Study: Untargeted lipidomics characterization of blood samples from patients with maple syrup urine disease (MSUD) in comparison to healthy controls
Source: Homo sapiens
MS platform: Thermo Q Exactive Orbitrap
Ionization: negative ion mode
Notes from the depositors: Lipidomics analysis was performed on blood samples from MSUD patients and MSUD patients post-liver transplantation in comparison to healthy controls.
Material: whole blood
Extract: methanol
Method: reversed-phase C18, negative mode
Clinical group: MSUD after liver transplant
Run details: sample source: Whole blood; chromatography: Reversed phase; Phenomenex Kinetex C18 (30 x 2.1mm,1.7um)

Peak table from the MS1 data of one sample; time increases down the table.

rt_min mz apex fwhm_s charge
2.19 670.038 1.0e5 3 -
2.19 973.627 9.7e4 3 -
2.19 514.244 8.8e4 6 2
2.19 668.378 8.4e4 3 -
2.19 568.326 7.9e4 3 -
2.19 697.358 7.3e4 3 1
2.19 692.378 5.7e4 5 -
2.19 472.234 5.0e4 5 -
2.19 399.269 4.7e4 3 -
2.19 393.301 4.0e4 6 -
2.19 858.477 3.4e4 13 -
2.19 285.271 2.4e4 53 -
2.19 632.357 2.0e4 8 -
2.20 506.325 2.7e5 3 1
2.20 582.342 1.7e5 3 1
2.20 662.366 1.1e5 3 -
2.20 706.394 9.9e4 4 1
2.20 1075.566 7.7e4 4 1
2.20 342.247 7.6e4 3 -
2.20 836.425 5.3e4 4 -
2.20 912.488 5.3e4 15 -
2.20 1078.580 3.5e4 4 -
2.20 704.380 3.3e4 7 -
2.20 720.410 2.6e4 10 -
2.20 738.421 2.4e4 3 -
2.20 277.184 2.4e4 6 -
2.21 463.343 1.9e5 3 -
2.21 1146.712 1.7e5 3 1
2.21 566.347 1.3e5 3 -
2.21 267.233 1.2e5 4 -
2.21 804.400 1.2e5 3 -
2.21 634.373 9.0e4 4 1
2.21 563.336 5.8e4 4 -
2.21 738.457 3.7e4 4 -
2.21 600.412 3.4e4 3 -
2.22 630.378 1.0e5 4 -
2.22 917.523 7.6e4 17 -
2.22 598.373 7.3e4 3 -
2.22 307.264 6.5e4 4 -
2.22 1137.643 6.0e4 7 1
2.22 750.416 4.3e4 3 -
2.22 508.305 4.3e4 3 -
2.22 562.316 3.7e4 4 -
2.24 560.298 1.6e5 4 -
2.24 921.499 1.2e5 6 1
2.24 696.410 1.1e5 2 -
2.24 648.352 1.1e5 4 1
2.24 564.331 8.8e4 5 -
2.24 613.396 7.2e4 7 -
2.24 662.404 5.5e4 5 -
2.24 361.260 2.3e4 3 -
2.25 717.519 2.5e5 2 1
2.25 725.389 2.0e5 3 1
2.25 1161.641 1.0e5 3 1
2.25 510.320 9.2e4 2 -
2.25 608.357 8.7e4 4 -
2.25 464.314 7.0e4 2 -
2.25 1133.609 6.9e4 4 1
2.25 610.373 6.0e4 4 -
2.25 419.317 5.6e4 12 -
2.25 674.367 5.2e4 5 -
2.25 666.400 4.6e4 5 -
2.25 496.305 4.5e4 2 -
2.25 732.410 3.5e4 8 -
2.25 776.438 2.6e4 5 -
2.25 341.206 2.2e4 3 -
2.25 611.489 2.1e4 4 -
2.25 497.168 1.8e4 5 -
2.26 680.415 2.0e5 4 1
2.26 466.330 1.4e5 2 -
2.26 319.228 1.2e5 2 -
2.26 622.372 7.3e4 5 -
2.26 610.313 3.4e4 3 -
2.26 762.458 3.4e4 6 -
2.26 847.554 3.3e4 10 -
2.26 239.095 2.0e4 6 -
2.27 385.236 2.1e5 2 1
2.27 576.331 1.7e5 4 1
2.27 916.519 1.6e5 17 -
2.27 678.435 1.1e5 2 -
2.27 171.585 1.1e5 2 -
2.27 607.475 1.1e5 2 -
2.27 506.247 1.0e5 7 1
2.27 421.333 8.4e4 8 -
2.27 915.507 8.2e4 14 -
2.27 633.529 7.6e4 2 -
2.27 325.166 6.7e4 7 2
2.27 436.751 5.9e4 6 2
2.27 609.438 5.8e4 2 -
2.27 513.416 5.3e4 2 -
2.27 734.425 4.5e4 9 -
2.27 846.478 4.0e4 5 -
2.27 323.221 3.2e4 2 -
2.27 567.289 3.2e4 11 -
2.27 881.503 3.1e4 10 -
2.27 552.331 3.1e4 2 -
2.27 646.373 3.1e4 7 -
2.27 660.388 3.0e4 7 -
2.27 171.065 2.0e4 7 -
2.27 606.378 2.2e5 3 -
2.27 511.400 1.1e5 4 1
2.27 535.304 1.0e5 3 1
2.27 696.445 8.1e4 4 -
2.27 651.340 6.5e4 6 1
2.27 710.426 6.3e4 5 -
2.27 520.303 6.2e4 2 -
2.27 494.325 5.4e4 2 -
2.27 425.285 5.0e4 5 -
2.27 670.431 4.9e4 2 -
2.27 590.347 4.0e4 5 -
2.27 1101.580 3.7e4 11 -
2.27 271.119 2.6e4 15 -
2.28 788.508 1.5e5 7 1
2.28 676.383 1.1e5 4 1
2.28 624.388 4.6e4 3 -
2.28 1079.635 4.4e4 7 1
2.28 1135.584 3.4e4 10 -
2.28 764.472 3.1e4 5 -
2.28 298.247 2.8e4 6 -
2.28 944.551 2.6e4 6 -
2.29 209.491 2.1e5 3 -
2.29 489.277 2.1e5 2 1
2.29 580.325 1.5e5 2 -
2.29 914.504 1.4e5 15 -
2.29 688.383 1.1e5 3 -
2.29 573.452 9.9e4 3 1
2.29 664.384 9.9e4 5 1
2.29 347.220 9.6e4 3 -
2.29 493.354 4.3e4 6 -
2.29 706.430 3.5e4 6 -
2.29 674.403 3.4e4 3 -
2.29 610.248 3.1e4 18 -
2.29 311.223 2.2e4 3 -
2.30 585.438 1.3e5 3 1
2.30 759.446 1.2e5 7 1
2.30 518.286 1.0e5 3 -
2.30 224.027 8.1e4 4 -
2.30 492.344 6.2e4 4 -
2.30 564.367 6.2e4 3 -
2.30 1091.559 5.9e4 3 -
2.30 225.025 5.6e4 4 -
2.30 602.346 5.5e4 4 -
2.30 627.411 4.7e4 6 -
2.30 449.327 4.3e4 11 -
2.30 908.516 4.2e4 8 -
2.30 240.058 3.9e4 3 -
2.30 894.528 3.6e4 6 -
2.30 840.467 3.6e4 10 -
2.30 1137.600 3.4e4 3 -
2.30 201.113 3.2e4 34 -
2.30 411.348 3.1e4 3 -
2.30 287.114 2.4e4 4 -
2.30 904.485 2.4e4 9 -
2.31 694.431 1.9e5 3 1
2.31 534.320 1.9e5 3 1
2.31 1119.589 1.3e5 5 1
2.31 504.310 1.3e5 4 -
2.31 333.265 8.3e4 9 -
2.31 860.492 4.5e4 15 1
2.31 700.383 3.6e4 4 -
2.31 397.332 2.7e4 8 -
2.31 141.052 2.3e4 10 -
2.32 690.399 2.2e5 3 1
2.32 332.174 1.8e5 6 2
2.32 471.333 8.2e4 10 -
2.32 559.292 7.6e4 5 2
2.32 356.263 6.9e4 2 -
2.32 563.335 6.7e4 4 -
2.32 389.270 5.2e4 5 -
2.32 638.404 5.1e4 3 -
2.32 305.023 4.1e4 5 -
2.32 294.135 3.8e4 3 -
2.32 199.097 3.5e4 20 -
2.32 589.448 3.3e4 10 -
2.32 489.359 3.1e4 2 -
2.32 160.973 2.4e4 6 -
2.32 159.938 2.1e4 5 -
2.33 433.332 1.9e5 5 1
2.33 665.356 1.7e5 6 1
2.33 604.362 1.6e5 5 1
2.33 905.503 1.0e5 12 1
2.33 602.427 9.2e4 5 1
2.33 692.414 7.3e4 2 -
2.33 594.378 6.8e4 4 -
2.33 719.452 5.3e4 7 -
2.33 766.489 2.8e4 4 -
2.34 901.528 2.6e5 14 -
2.34 892.517 1.9e5 11 1
2.34 519.406 1.2e5 8 -
2.34 491.338 9.8e4 3 -
2.34 592.362 9.8e4 3 -
2.34 720.448 8.8e4 4 -
2.34 415.322 6.6e4 3 -
2.34 664.420 4.3e4 4 -
2.34 641.427 3.9e4 5 -
2.34 391.316 3.5e4 11 -
2.34 785.460 3.4e4 4 -
2.34 616.362 3.3e4 6 -
2.34 967.537 3.3e4 7 -
2.34 552.368 3.2e4 3 -
2.34 219.175 3.1e4 4 -
2.34 832.498 3.0e4 5 -
2.35 606.378 2.6e5 6 1
2.35 465.359 1.1e5 20 -
2.35 560.335 1.0e5 5 -
2.35 919.539 8.5e4 9 -
2.35 426.359 5.8e4 3 -
2.35 650.405 5.4e4 3 -
2.35 285.271 4.1e4 3 -
2.35 630.379 3.4e4 4 -
2.35 946.565 3.0e4 10 -
2.36 669.362 1.2e5 2 -
2.36 431.317 1.1e5 5 1
2.36 722.462 9.0e4 3 1
2.36 628.362 5.6e4 4 -
2.36 227.092 2.9e4 5 -
2.36 271.119 2.9e4 4 -
2.37 1103.597 2.1e5 4 1
2.37 716.415 9.0e4 3 -
2.37 551.295 8.6e4 4 2
2.37 381.338 6.4e4 3 -
2.37 565.447 5.8e4 18 -
2.37 351.203 5.0e4 15 -
2.37 886.507 3.0e4 11 -
2.38 485.348 1.7e5 4 -
2.38 918.534 1.6e5 9 -
2.38 888.488 1.3e5 12 -
2.38 413.291 1.2e5 5 -
2.38 965.524 1.0e5 8 1
2.38 618.378 7.9e4 7 -
2.38 530.325 6.5e4 6 -
2.38 554.383 5.3e4 3 -
2.38 843.486 4.2e4 18 -
2.38 609.474 3.7e4 12 -
2.40 365.219 2.5e5 16 1
2.40 920.551 1.8e5 10 1
2.40 624.389 1.3e5 2 -
2.40 718.431 1.2e5 5 -
2.40 852.504 9.2e4 16 -
2.40 739.501 9.1e4 4 -
2.40 498.249 7.0e4 12 2
2.40 854.482 6.8e4 16 -
2.40 482.255 5.2e4 5 -
2.40 734.461 5.2e4 6 -
2.40 620.394 4.7e4 4 -
2.40 520.409 4.3e4 11 -
2.40 830.482 4.0e4 10 -
2.40 242.176 2.8e4 33 -
2.41 353.210 2.7e5 4 -
2.41 397.244 2.2e5 3 -
2.41 844.497 2.1e5 12 1
2.41 743.451 2.1e5 8 1
2.41 435.315 1.6e5 4 -
2.41 266.930 1.5e5 3 -
2.41 848.526 1.2e5 4 -
2.41 417.339 1.1e5 6 -
2.41 431.194 1.0e5 4 -
2.41 947.513 1.0e5 9 1
2.41 632.394 8.3e4 12 -
2.41 413.222 7.2e4 3 -
2.41 655.442 6.9e4 4 -
2.41 529.483 6.7e4 3 -
2.41 339.183 6.2e4 2 -
2.41 241.108 6.1e4 47 -
2.41 211.133 6.0e4 59 -
2.41 359.281 5.8e4 11 -
2.41 241.181 5.7e4 50 -
2.42 846.513 2.5e5 17 -
2.42 323.221 2.0e5 4 -
2.42 549.429 2.0e5 3 -
2.42 588.367 1.7e5 4 -
2.42 270.284 1.7e5 4 -
2.42 355.159 1.6e5 3 -
2.42 435.348 1.5e5 5 1
2.42 870.403 1.3e5 3 -
2.42 896.492 1.2e5 14 1
2.42 816.467 1.1e5 6 -
2.42 842.482 9.7e4 16 -
2.42 419.239 9.6e4 4 -
2.42 423.348 9.5e4 10 -
2.42 351.221 8.7e4 4 -
2.42 173.044 7.3e4 14 -
2.42 245.103 6.5e4 45 -
2.42 932.517 6.0e4 30 -
2.42 301.239 5.5e4 3 -
2.42 173.081 5.3e4 9 -
2.42 169.086 5.1e4 20 -
2.42 868.498 4.9e4 15 -
2.42 173.117 3.6e4 26 -
2.42 225.113 3.3e4 12 -
2.42 159.102 2.5e4 7 -
2.42 171.065 2.2e4 6 -
2.44 608.394 2.0e5 4 -
2.44 591.463 1.5e5 13 1
2.44 745.466 1.4e5 7 1
2.44 870.514 1.3e5 10 1
2.44 834.514 8.7e4 6 -
2.44 644.393 8.3e4 5 -
2.44 888.525 7.5e4 9 -
2.44 608.357 6.8e4 4 -
2.44 870.476 5.5e4 14 -
2.44 824.471 5.4e4 15 -
2.44 630.459 4.9e4 7 -
2.44 187.060 3.5e4 23 -
2.44 590.383 2.6e5 4 -
2.44 491.374 2.1e5 6 1
2.44 522.320 1.9e5 3 -
2.44 499.364 1.9e5 4 -
2.44 577.374 1.9e5 3 -
2.44 473.364 1.6e5 6 -
2.44 928.556 9.4e4 17 1
2.44 612.366 9.1e4 4 -
2.46 818.483 2.4e5 9 1
2.46 669.459 1.4e5 3 1
2.46 847.516 8.0e4 19 -
2.47 425.364 2.7e5 4 1
2.47 800.472 2.1e5 14 1
2.47 355.285 2.0e5 4 -
2.47 671.268 1.6e5 3 -
2.47 295.264 1.6e5 3 -
2.47 787.475 1.2e5 3 1
2.47 604.363 9.4e4 3 -
2.47 880.556 7.8e4 8 -
2.47 709.449 7.0e4 3 -
2.47 760.478 6.8e4 13 -
2.47 638.404 4.1e4 5 -
2.48 826.488 2.6e5 17 1
2.48 493.390 2.5e5 8 1
2.48 537.489 2.3e5 3 -
2.48 548.336 1.5e5 5 -
2.48 872.529 1.2e5 14 -
2.48 889.512 9.4e4 3 -
2.48 327.254 8.3e4 6 -
2.48 461.330 7.5e4 3 -
2.48 293.179 5.6e4 12 -
2.48 782.461 5.3e4 8 -
2.48 853.506 4.7e4 9 -
2.48 150.001 3.4e4 19 -
2.48 159.978 3.2e4 23 -
2.48 287.114 2.9e4 8 -
2.50 449.364 2.0e5 8 1
2.50 491.320 1.8e5 3 -
2.50 820.532 1.8e5 10 1
2.50 935.546 1.3e5 7 1
2.50 762.494 1.2e5 13 1
2.50 913.565 7.4e4 12 -
2.50 814.488 6.7e4 14 -
2.50 581.478 6.1e4 6 -
2.50 769.467 5.6e4 9 1
2.50 159.029 3.6e4 122 -
2.51 594.378 1.3e5 3 -
2.51 722.462 9.5e4 6 -
2.51 596.394 9.5e4 5 -
2.51 931.520 9.3e4 12 -
2.51 656.475 6.9e4 8 -
2.53 573.453 2.2e5 6 1
2.53 313.078 1.3e5 5 -
2.53 339.233 8.2e4 4 -
2.53 224.027 5.6e4 7 -
2.53 956.588 4.0e4 10 -
2.53 182.988 2.7e4 10 -
2.54 475.343 2.1e5 4 1
2.54 854.519 1.7e5 18 1
2.54 425.185 6.6e4 16 -
2.54 250.145 6.6e4 5 -
2.54 949.584 5.1e4 12 1
2.54 223.020 4.7e4 7 -
2.54 718.469 4.2e4 5 -
2.54 217.108 3.5e4 54 -
2.55 521.421 2.5e5 10 1
2.55 775.562 2.2e5 4 1
2.55 729.472 2.0e5 8 1
2.55 934.538 1.9e5 8 -
2.55 773.546 1.8e5 4 -
2.55 599.545 1.5e5 3 -
2.55 771.478 1.5e5 7 1
2.55 351.252 8.5e4 3 -
2.55 836.509 8.0e4 18 1
2.55 411.348 7.8e4 10 -
2.55 576.367 6.7e4 10 -
2.55 633.176 3.3e4 13 -
2.55 287.994 3.2e4 8 -
2.55 635.412 2.6e4 4 -
2.56 784.477 2.7e5 14 -
2.56 761.545 2.4e5 3 1
2.56 736.478 2.0e5 4 1
2.56 880.497 1.4e5 13 1
2.56 917.660 1.1e5 7 1
2.56 490.330 9.6e4 3 -
2.56 495.370 9.6e4 8 -
2.56 475.379 8.0e4 7 -
2.56 753.471 3.4e4 8 -
2.56 827.957 2.5e4 3 -
2.58 658.490 2.7e5 6 1
2.58 361.296 2.3e5 5 1
2.58 403.264 1.2e5 5 1
2.58 636.389 1.1e5 2 -
2.58 727.456 1.0e5 8 1
2.58 912.561 8.6e4 17 -
2.58 357.280 7.7e4 5 -
